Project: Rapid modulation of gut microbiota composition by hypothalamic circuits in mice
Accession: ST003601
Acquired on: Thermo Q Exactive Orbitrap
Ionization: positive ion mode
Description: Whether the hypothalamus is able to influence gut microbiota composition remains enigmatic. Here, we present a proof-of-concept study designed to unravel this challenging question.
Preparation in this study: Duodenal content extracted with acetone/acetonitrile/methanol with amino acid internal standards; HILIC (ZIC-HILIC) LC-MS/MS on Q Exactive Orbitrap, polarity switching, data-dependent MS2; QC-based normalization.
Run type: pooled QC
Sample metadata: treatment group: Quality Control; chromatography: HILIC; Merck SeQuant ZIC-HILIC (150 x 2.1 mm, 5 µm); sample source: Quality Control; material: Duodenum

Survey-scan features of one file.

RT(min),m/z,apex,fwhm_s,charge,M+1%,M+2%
5.45,438.3209,7.8e5,13,1,24,-
5.45,240.1955,2.9e5,13,-,-,-
5.45,224.1279,2.6e5,13,-,-,-
5.45,163.1229,9.1e4,30,-,-,-
5.45,358.2702,8.6e4,13,-,-,-
5.45,343.1974,5.8e4,20,-,-,-
5.45,202.1800,5.6e4,36,-,-,-
5.45,195.1492,3.9e4,16,-,-,-
5.50,144.9821,1.8e6,23,-,-,-
5.50,414.2845,8.7e5,13,-,-,-
5.50,74.0964,8.4e5,30,-,-,-
5.50,340.2479,5.8e5,13,1,21,-
5.50,206.0844,5.2e5,33,-,-,-
5.50,330.2635,3.8e5,10,-,-,-
5.50,328.2478,3.5e5,16,-,-,-
5.50,436.3053,1.8e5,10,-,-,-
5.50,235.1439,1.2e5,13,-,-,-
5.50,342.2401,8.2e4,13,-,-,-
5.50,570.3239,7.4e4,16,-,-,-
5.50,345.1302,6.5e4,16,-,-,-
5.50,178.1226,6.2e4,56,-,-,-
5.50,210.0915,5.7e4,33,-,-,-
5.50,470.2605,5.5e4,16,-,-,-
5.50,415.3246,3.4e4,13,-,-,-
5.50,126.0198,3.4e4,26,-,-,-
5.56,245.1857,9.3e5,13,1,11,-
5.56,162.1025,5.8e5,16,-,-,-
5.56,412.3053,5.3e5,16,1,21,-
5.56,114.0913,3.7e5,49,-,-,-
5.56,440.3368,2.9e5,33,1,32,-
5.56,154.1225,2.8e5,13,-,-,-
5.56,398.2897,2.5e5,20,-,-,-
5.56,204.1131,1.8e5,20,-,-,-
5.56,442.3525,1.2e5,20,-,-,-
5.56,142.0863,1.1e5,16,-,-,-
5.56,402.2117,9.2e4,13,-,-,-
5.56,216.1956,4.1e4,16,-,-,-
5.56,338.2322,4.1e4,13,-,-,-
5.61,60.0447,4.3e5,69,-,-,-
5.61,83.0806,2.4e5,33,-,-,-
5.61,147.1147,2.2e5,10,-,-,-
5.61,299.2325,1.9e5,13,-,-,-
5.61,300.2164,1.6e5,16,-,-,-
5.61,472.2766,1.2e5,20,-,-,-
5.61,256.1904,1.2e5,10,-,-,-
5.61,444.3681,7.9e4,16,-,-,-
5.61,135.0916,5.7e4,20,-,-,-
5.61,371.2285,4.0e4,23,-,-,-
5.66,386.2895,1.1e6,13,1,24,-
5.66,498.3244,1.0e6,16,1,31,-
5.66,83.0630,7.2e5,39,-,-,-
5.66,72.0808,4.7e5,36,-,-,-
5.66,79.0291,4.2e5,62,-,-,-
5.66,481.2808,3.2e5,46,-,-,-
5.66,458.3472,3.0e5,10,-,-,-
5.66,302.2322,2.9e5,13,-,-,-
5.66,450.2845,2.5e5,10,-,-,-
5.66,410.2897,2.3e5,20,-,-,-
5.66,312.2166,1.8e5,16,-,-,-
5.66,158.1175,1.7e5,13,-,-,-
5.66,357.2129,1.3e5,33,-,-,-
5.66,139.1117,1.0e5,20,-,-,-
5.66,333.1223,8.5e4,16,-,-,-
5.66,515.3512,7.6e4,13,-,-,-
5.66,388.2684,7.1e4,13,-,-,-
5.66,219.0975,7.1e4,13,-,-,-
5.66,387.2235,5.5e4,23,-,-,-
5.66,123.0916,5.5e4,43,-,-,-
5.66,537.3270,5.2e4,29,-,-,-
5.66,111.0917,5.2e4,82,-,-,-
5.66,209.1284,4.3e4,33,-,-,-
5.66,91.0583,3.5e4,49,-,-,-
5.72,102.1277,1.3e6,13,-,-,-
5.72,258.2060,1.2e6,10,-,-,-
5.72,271.0921,1.6e5,13,-,-,-
5.72,277.1578,1.5e5,13,-,-,-
5.72,86.0963,1.4e5,39,-,-,-
5.72,385.2773,9.8e4,39,-,-,-
5.72,196.1331,7.7e4,26,-,-,-
5.72,842.6263,6.5e4,16,-,-,-
5.72,370.2582,5.8e4,13,-,-,-
5.72,298.2009,5.1e4,30,-,-,-
5.72,169.1334,4.9e4,23,-,-,-
5.72,132.0113,3.6e4,20,-,-,-
5.72,188.1645,3.6e4,13,-,-,-
5.77,228.1592,5.6e4,23,-,-,-
5.77,134.0964,3.5e4,20,-,-,-
5.83,190.0974,4.0e5,13,-,-,-
5.83,206.0480,3.8e5,49,1,7,6
5.83,114.1277,3.5e5,13,-,-,-
5.83,176.1280,2.9e5,10,-,-,-
5.83,492.1859,2.8e5,13,-,-,-
5.83,410.1047,1.8e5,16,-,-,-
5.83,130.1226,9.1e4,16,-,-,-
5.83,251.0693,5.7e4,13,-,-,-
5.83,141.0658,3.8e4,39,-,-,-
5.88,288.2165,1.1e6,16,1,15,-
5.88,156.1383,4.9e5,13,-,-,-
5.88,88.1110,4.7e5,10,-,-,-
5.88,384.2739,4.1e5,33,-,-,-
5.88,174.1488,3.5e5,13,-,-,-
5.88,114.1107,3.3e5,10,-,-,-
5.88,190.0497,2.4e5,13,-,-,-
5.88,264.1591,2.2e5,13,-,-,-
5.88,208.1542,1.3e5,16,-,-,-
5.88,231.1701,8.8e4,16,-,-,-
5.88,534.3618,4.9e4,26,-,-,-
5.94,84.0807,1.7e6,95,-,-,-
5.94,480.2772,1.2e6,46,-,-,-
5.94,116.1069,9.9e5,10,-,-,-
5.94,498.2881,9.1e5,43,1,30,4
5.94,593.3330,4.8e5,13,-,-,-
5.94,536.3240,2.9e5,46,-,-,-
5.94,124.0869,1.5e5,13,-,-,-
5.94,591.3160,1.0e5,13,-,-,-
5.94,771.3802,7.6e4,10,-,-,-
5.94,478.3153,6.8e4,20,-,-,-
5.94,112.1120,6.7e4,26,-,-,-
5.94,143.1179,6.7e4,13,-,-,-
5.94,534.3707,5.8e4,33,-,-,-
5.94,126.0913,3.8e4,62,-,-,-
5.94,576.3297,3.4e4,23,-,-,-
5.94,482.2713,3.3e4,16,-,-,-
5.99,519.3098,2.5e5,13,-,-,-
5.99,654.3817,9.2e4,13,1,32,-
5.99,125.1072,7.6e4,20,-,-,-
5.99,81.0423,7.4e4,20,-,-,-
5.99,227.1390,3.9e4,26,-,-,-
5.99,182.0811,3.6e4,16,-,-,-
5.99,114.0645,3.5e4,23,-,-,-
6.05,328.3205,1.1e6,36,1,23,-
6.05,158.1539,9.0e5,13,-,-,-
6.10,496.2719,5.5e5,20,-,-,-
6.16,144.9821,1.6e6,13,-,-,-
6.16,142.1226,7.2e5,20,1,9,-
6.16,529.2941,7.0e5,10,-,-,-
6.16,456.3316,6.7e5,20,1,30,-
6.16,180.1018,3.2e5,13,-,-,-
6.16,205.0818,3.0e5,10,-,-,-
6.16,67.0418,2.9e5,56,-,-,-
6.16,149.1073,1.8e5,17,-,-,-
6.16,408.3103,1.7e5,17,1,30,-
6.16,391.1972,1.5e5,13,-,-,-
6.16,329.1816,1.1e5,17,-,-,-
6.16,280.2631,1.0e5,33,-,-,-
6.16,373.2075,5.8e4,13,-,-,-
6.16,316.2227,4.7e4,20,-,-,-
6.16,110.0600,3.6e4,20,-,-,-
6.21,144.1383,1.8e6,13,1,7,-
6.21,130.1590,1.1e6,13,1,10,-
6.21,146.9803,9.7e5,23,-,-,-
6.21,282.2787,8.0e5,10,-,-,-
6.21,298.2737,5.7e5,16,1,22,-
6.21,72.0808,5.3e5,20,-,-,-
6.21,200.1644,4.5e5,16,-,-,-
6.21,149.1487,2.8e5,13,-,-,-
6.21,249.1079,2.3e5,13,-,-,-
6.21,250.1435,1.6e5,13,-,-,-
6.21,574.3136,1.5e5,16,-,-,-
6.21,130.1086,1.4e5,20,-,-,-
6.21,195.1227,1.3e5,23,-,-,-
6.21,145.1083,1.0e5,13,-,-,-
6.21,471.3537,9.1e4,16,-,-,-
6.21,316.3204,7.6e4,16,-,-,-
6.21,383.2283,7.0e4,13,-,-,-
6.21,92.0368,4.6e4,59,-,-,-
6.21,251.1390,4.3e4,13,-,-,-
6.21,176.1134,4.3e4,59,-,-,-
6.21,189.1233,3.4e4,72,-,-,-
6.27,761.3024,4.4e5,20,-,-,-
6.27,286.2737,3.9e5,13,-,-,-
6.27,263.1423,2.1e5,13,-,-,-
6.27,661.3217,1.4e5,16,-,-,-
6.27,213.1232,1.3e5,26,-,-,-
6.27,593.3332,1.3e5,33,-,-,-
6.27,103.9552,7.7e4,23,-,-,-
6.27,136.0757,3.8e4,102,-,-,-
6.32,358.2584,1.4e6,13,1,19,-
6.32,430.3161,1.2e6,23,1,27,-
6.32,454.3161,9.7e5,13,1,27,-
6.32,74.0965,8.7e5,43,-,-,-
6.32,286.2009,3.8e5,20,-,-,-
6.32,476.3011,2.5e5,13,-,-,-
6.32,416.3003,1.8e5,13,-,-,-
6.32,246.1598,1.4e5,13,-,-,-
6.32,70.0653,8.8e4,13,-,-,-
6.32,264.1705,8.1e4,13,-,-,-
6.32,382.2584,8.0e4,20,-,-,-
6.32,61.0410,4.4e4,52,-,-,-
6.32,160.0968,3.6e4,43,-,-,-
6.32,136.1121,3.4e4,16,-,-,-
6.38,166.0723,9.4e5,10,-,-,-
6.38,274.2010,8.4e5,10,-,-,-
6.38,230.1748,7.3e5,13,-,-,-
6.38,302.2144,5.0e5,13,-,-,-
6.38,74.0600,4.8e5,20,-,-,-
6.38,142.0863,4.2e5,20,1,8,25
6.38,83.0806,3.6e5,49,-,-,-
6.38,272.2580,2.8e5,10,-,-,-
6.38,350.2069,1.8e5,16,-,-,-
6.38,172.1331,1.5e5,16,-,-,-
6.38,181.1334,1.3e5,13,-,-,-
6.38,288.2893,8.7e4,20,-,-,-
6.38,696.4152,8.2e4,13,-,-,-
6.38,93.0447,4.7e4,298,-,-,-
6.38,135.0916,4.7e4,20,-,-,-
6.38,786.5997,4.4e4,23,-,-,-
6.38,170.0925,4.1e4,33,-,-,-
6.38,284.2944,3.7e4,16,-,-,-
6.43,402.2845,1.8e6,13,-,-,-
6.43,302.3050,1.2e6,13,1,17,-
6.43,164.0738,9.5e5,16,-,-,-
6.43,218.1134,9.2e5,13,-,-,-
6.43,398.2896,6.5e5,13,-,-,-
6.43,60.0447,6.3e5,46,-,-,-
6.43,774.5424,4.1e5,13,1,58,-
6.43,363.1329,3.2e5,13,-,-,-
6.43,201.1233,3.1e5,13,-,-,-
6.43,201.0869,2.8e5,13,-,-,-
6.43,184.0637,2.4e5,16,-,-,-
6.43,804.5892,1.5e5,16,-,-,-
6.43,165.1022,1.2e5,16,-,-,-
6.43,272.1854,1.1e5,13,-,-,-
6.43,61.0286,9.8e4,40,-,-,-
6.43,392.2538,8.8e4,16,-,-,-
6.43,330.2273,8.1e4,13,-,-,-
6.43,83.0486,8.0e4,30,-,-,-
6.43,89.5067,4.0e4,26,-,-,-
6.43,342.2382,3.9e4,16,-,-,-
6.49,776.5582,1.6e6,13,1,47,-
6.49,224.0949,4.6e5,13,-,-,-
6.49,300.1989,4.0e5,13,-,-,-
6.49,412.2689,1.6e5,13,1,26,-
6.49,85.0276,4.8e4,23,-,-,-
6.54,752.5579,1.7e6,13,1,45,19
6.54,442.3525,1.3e6,13,1,26,-
6.54,444.3682,8.2e5,17,1,23,-
6.54,316.2115,5.2e5,13,-,-,-
6.54,72.0808,3.8e5,13,-,-,-
6.54,302.1958,3.4e5,13,-,-,-
6.54,780.5886,3.0e5,20,1,49,-
6.54,468.3680,3.0e5,13,-,-,-
6.54,359.1921,1.5e5,13,-,-,-
6.54,438.3207,1.3e5,13,-,-,-
6.54,547.3411,1.2e5,13,-,-,-
6.54,258.1697,1.2e5,13,-,-,-
6.54,788.5219,1.2e5,13,-,-,-
6.54,83.0538,1.1e5,17,-,-,-
6.54,398.2537,6.7e4,17,-,-,-
6.54,533.2716,5.1e4,23,-,-,-
6.60,766.5371,1.9e6,13,1,47,-
6.60,764.5218,1.7e6,13,1,47,-
6.60,358.2695,1.4e6,13,1,19,-
6.60,440.3367,9.0e5,13,1,26,-
6.60,790.5375,5.4e5,10,1,48,-
6.60,782.5673,1.3e5,20,-,-,-
6.60,806.6041,7.7e4,20,1,63,-
6.60,130.5333,4.0e4,66,-,-,-
6.65,782.6030,1.6e5,17,1,48,-
6.65,414.3211,1.2e5,23,-,-,-
6.65,316.2227,6.6e4,23,-,-,-
6.71,416.3367,5.7e5,17,1,23,-
6.71,700.5271,3.4e5,10,-,-,-
6.71,298.1143,3.0e5,13,-,-,-
6.71,728.5574,2.0e5,13,1,40,-
6.71,796.5840,1.5e5,20,1,36,-
6.71,542.2927,1.3e5,13,-,-,-
6.71,412.3056,1.2e5,36,-,-,-
6.71,92.0022,1.1e5,26,-,-,-
6.71,738.5062,9.4e4,13,1,63,-
6.82,130.1590,5.3e5,20,-,-,-
6.82,160.1331,4.5e5,23,1,8,-
6.82,74.0964,4.1e5,23,-,-,-
6.82,730.5368,3.1e5,13,-,-,-
6.82,758.5683,1.9e5,13,-,-,-
6.82,170.0810,1.8e5,16,-,-,-
6.82,730.5733,1.2e5,13,-,-,-
6.82,702.5402,1.1e5,17,-,-,-
6.82,456.3264,5.9e4,23,-,-,-
6.87,772.5834,5.3e5,13,1,57,-
6.87,83.0398,4.7e5,13,-,-,-
6.87,384.2738,4.6e5,10,1,19,-
6.87,388.3053,4.5e5,13,-,-,-
6.87,443.3227,3.0e5,20,-,-,-
6.87,386.2895,2.5e5,16,1,35,-
6.87,372.2374,1.4e5,32,-,-,-
6.87,256.2632,7.8e4,75,-,-,-
6.87,758.6028,5.0e4,23,-,-,-
6.87,87.0552,4.9e4,62,-,-,-
6.87,326.3048,4.2e4,23,-,-,-
6.93,279.1699,1.2e6,13,-,-,-
6.93,154.0861,7.4e5,13,-,-,-
6.93,174.1237,2.5e5,13,-,-,-
6.93,852.5585,2.0e5,10,-,-,-
6.93,534.3450,1.7e5,19,-,-,-
6.93,880.5882,1.4e5,10,-,-,-
6.93,216.1593,8.3e4,16,-,-,-
6.98,60.0446,1.0e6,16,-,-,-
6.98,74.0964,6.9e5,13,-,-,-
6.98,455.3222,2.4e5,26,-,-,-
6.98,533.3918,1.2e5,23,-,-,-
6.98,82.0527,7.6e4,56,-,-,-
6.98,533.6617,7.4e4,16,-,-,-
7.03,128.1069,1.6e6,16,1,7,-
7.03,84.0574,1.6e6,75,1,5,-
7.03,462.2666,1.0e6,23,1,24,-
7.03,536.3252,8.1e5,23,1,24,-
7.03,344.2062,7.0e5,10,-,-,-
7.03,83.0803,4.3e5,13,-,-,-
7.03,332.2441,2.8e5,13,-,-,-
7.03,133.3296,2.7e5,23,-,-,-
7.03,576.3304,8.2e4,16,-,-,-
7.03,226.6581,7.9e4,23,-,-,-
7.03,133.5803,7.6e4,23,-,-,-
7.03,501.2869,5.7e4,19,-,-,-
7.03,129.0729,5.5e4,19,-,-,-
7.03,167.0563,5.3e4,89,-,-,-
7.09,531.3097,1.2e6,13,1,27,-
7.09,83.0402,5.6e5,29,-,-,-
7.09,203.1389,4.4e5,19,-,-,-
7.09,532.9995,9.5e4,26,-,-,-
7.14,342.2382,1.5e6,16,1,16,-
7.14,187.1229,9.8e5,13,-,-,-
7.14,441.3066,9.6e5,13,1,23,-
7.14,374.2533,5.4e5,16,-,-,-
7.14,247.1650,4.7e5,13,-,-,-
7.14,130.1589,4.5e5,10,-,-,-
7.14,158.0964,1.5e5,10,-,-,-
7.14,102.1278,6.4e4,19,-,-,-
7.14,156.0653,4.6e4,29,-,-,-
7.20,118.0862,1.4e6,29,-,-,-
7.20,118.1225,9.6e5,16,-,-,-
7.20,549.3199,7.1e5,16,1,29,-
7.20,475.2913,4.4e5,13,-,-,-
7.20,174.1488,3.8e5,16,-,-,-
7.20,202.1437,2.4e5,13,-,-,-
7.20,61.0285,1.5e5,36,-,-,-
7.25,378.2382,1.7e6,13,-,-,-
7.25,142.1226,1.2e6,13,-,-,-
7.25,220.1078,1.2e6,13,-,-,-
7.25,304.2114,1.1e6,13,1,17,-
7.25,235.1109,1.0e6,13,-,-,-
7.25,230.1384,4.4e5,20,-,-,-
7.25,346.3312,4.0e5,10,-,-,-
7.25,170.0811,3.7e5,16,-,-,-
7.25,120.0807,3.4e5,16,-,-,-
7.25,99.0916,3.3e5,13,-,-,-
7.25,70.0651,3.0e5,20,-,-,-
7.25,187.1076,2.5e5,16,-,-,-
7.25,173.0920,1.9e5,26,-,-,-
7.25,194.1175,1.6e5,33,-,-,-
7.25,83.0517,1.3e5,36,-,-,-
7.25,83.0696,1.3e5,82,-,-,-
7.25,344.2274,1.1e5,55,-,-,-
7.25,100.1119,9.2e4,39,-,-,-
7.25,174.1124,8.9e4,20,-,-,-
7.25,135.0916,7.0e4,20,-,-,-
7.25,206.0845,6.8e4,46,-,-,-
7.25,127.0502,6.8e4,79,-,-,-
7.25,185.1647,5.9e4,42,-,-,-
7.25,153.1022,5.8e4,108,-,-,-
7.25,263.1389,5.6e4,23,-,-,-
7.30,165.0770,1.5e6,85,-,-,-
7.30,130.1590,1.5e6,42,-,-,-
7.30,162.0582,1.2e6,23,1,10,-
7.30,302.1958,7.3e5,13,-,-,-
7.30,812.5425,7.1e5,10,1,57,-
7.30,350.1010,6.4e5,26,-,-,-
7.30,429.3069,6.3e5,13,1,22,-
7.30,152.0705,5.1e5,16,-,-,-
7.30,376.2244,4.9e5,26,-,-,-
7.30,130.0499,4.9e5,78,-,-,-
7.30,151.0865,4.6e5,13,-,-,-
7.30,86.0962,4.5e5,10,-,-,-
7.30,356.3518,4.0e5,92,-,-,-
7.30,837.5464,3.7e5,10,-,-,-
7.30,270.1332,3.1e5,26,-,-,-
7.30,514.3597,2.5e5,29,1,31,-
7.30,353.3238,2.3e5,92,-,-,-
7.30,62.0432,2.2e5,16,-,-,-
7.30,540.3751,2.2e5,26,-,-,-
7.30,288.1800,2.2e5,13,-,-,-
7.30,113.0344,2.1e5,52,-,-,-
7.30,369.3510,2.0e5,20,-,-,-
7.30,152.0498,2.0e5,52,-,-,-
7.30,461.2783,1.9e5,16,-,-,-
7.30,528.3753,1.8e5,13,-,-,-
7.30,515.2828,1.7e5,29,-,-,-
7.30,62.0369,1.6e5,20,-,-,-
7.30,372.3102,1.4e5,20,-,-,-
7.30,228.1956,1.0e5,30,-,-,-
7.30,106.0523,9.9e4,46,-,-,-
7.30,209.0920,9.7e4,88,-,-,-
7.30,115.0502,9.6e4,26,-,-,-
7.30,184.0967,9.4e4,13,-,-,-
7.30,169.1334,9.1e4,13,-,-,-
7.30,179.0637,8.6e4,33,-,-,-
7.30,182.1539,8.6e4,26,-,-,-
7.30,154.0610,8.4e4,52,-,-,-
7.30,367.1277,7.7e4,20,-,-,-
